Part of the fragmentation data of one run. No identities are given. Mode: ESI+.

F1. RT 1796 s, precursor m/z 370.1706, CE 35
strong (>30%): 335.0931 352.7550
medium (5-30%): 177.0284 351.9572

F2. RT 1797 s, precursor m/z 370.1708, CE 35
strong (>30%): 335.1069 352.7920
medium (5-30%): 177.0152 352.1242
weak (<5%): 159.1703

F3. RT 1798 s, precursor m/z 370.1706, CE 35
strong (>30%): 335.1043 352.8088
medium (5-30%): 177.0052 352.1147
weak (<5%): 159.1307

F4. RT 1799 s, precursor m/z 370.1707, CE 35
strong (>30%): 335.0928 352.7347
medium (5-30%): 177.1142 351.8958

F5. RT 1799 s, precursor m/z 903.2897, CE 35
strong (>30%): 454.1023 639.3370
medium (5-30%): 291.9642 303.0892 408.0624 433.1633 448.8408 472.2175 595.8110 599.9246 603.1179 617.0120 641.2716 784.3876 789.6046 841.7091 866.6815 875.1390 883.1412 884.3987 885.9163 892.9210

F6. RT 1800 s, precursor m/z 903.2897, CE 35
strong (>30%): 453.8777
medium (5-30%): 292.0984 303.1559 448.8464 592.5225 615.3633 639.0982 640.1689 641.1124 664.1642 688.8359 695.8405 740.1810 741.1888 793.7266 809.5750 857.4764 883.2917 884.2314 884.9806 885.8918 886.7494

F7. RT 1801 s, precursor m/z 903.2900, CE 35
strong (>30%): 303.2460 449.2067 453.8429
medium (5-30%): 317.2231 423.4178 432.9278 472.1973 617.1354 640.2865 695.0991 741.1783 772.0286 773.2546 806.6819 822.3965 825.2279 833.5103 849.2860 868.3691 883.7035 884.5886 885.4733

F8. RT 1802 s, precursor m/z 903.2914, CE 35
strong (>30%): 454.0769
medium (5-30%): 291.9191 448.8279 453.2299 617.0361 639.2018 698.5951 726.7344 739.2620 741.3947 742.1709 745.0820 753.2806 756.0576 775.4683 805.1813 867.8857 871.2734 883.3280 884.2971 885.2504 885.9231

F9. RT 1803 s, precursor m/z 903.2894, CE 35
strong (>30%): 449.0988 453.9599 883.3330
medium (5-30%): 287.1362 292.0356 303.1027 434.1478 616.9922 658.0376 719.3204 732.2565 741.3884 742.1254 772.0826 772.9198 795.0911 866.9442 881.8439 884.4691 885.3328 886.1521 892.5006

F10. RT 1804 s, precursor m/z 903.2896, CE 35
strong (>30%): 287.1207 303.1100 433.1710 449.0240 454.0017 617.1639
medium (5-30%): 292.1198 317.1468 601.3333 610.9918 614.9475 639.1655 658.2522 741.2701 742.1708 743.0412 745.1841 821.5487 858.9099 867.9652 880.7584 885.3801

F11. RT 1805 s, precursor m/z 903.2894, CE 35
strong (>30%): 287.1576 303.1550 433.0233 434.1500 448.9387 453.8734 601.3208 615.1201 617.0386 741.3479 743.4110
medium (5-30%): 288.2036 739.0667 742.3414 752.7837 757.1437 788.4431 867.8693 882.5144 883.5406 884.8409 885.7728

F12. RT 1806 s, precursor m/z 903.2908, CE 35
strong (>30%): 287.1043 288.3073 303.1873 433.0961 434.0936 454.0832 617.1573 739.4800 740.4095 741.3252 742.3705 866.9532 883.0100 884.3303
medium (5-30%): 448.9211 453.3434 625.9470 725.2751 849.7639 857.3674 878.7749 887.3479

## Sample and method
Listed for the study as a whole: Lotus japonicus, blank sample
Instrument: LTQ-FT (Thermo Fisher Scientific)
Run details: tissue: flower; organism: Lotus japonicus; ecotype: MG-20
Data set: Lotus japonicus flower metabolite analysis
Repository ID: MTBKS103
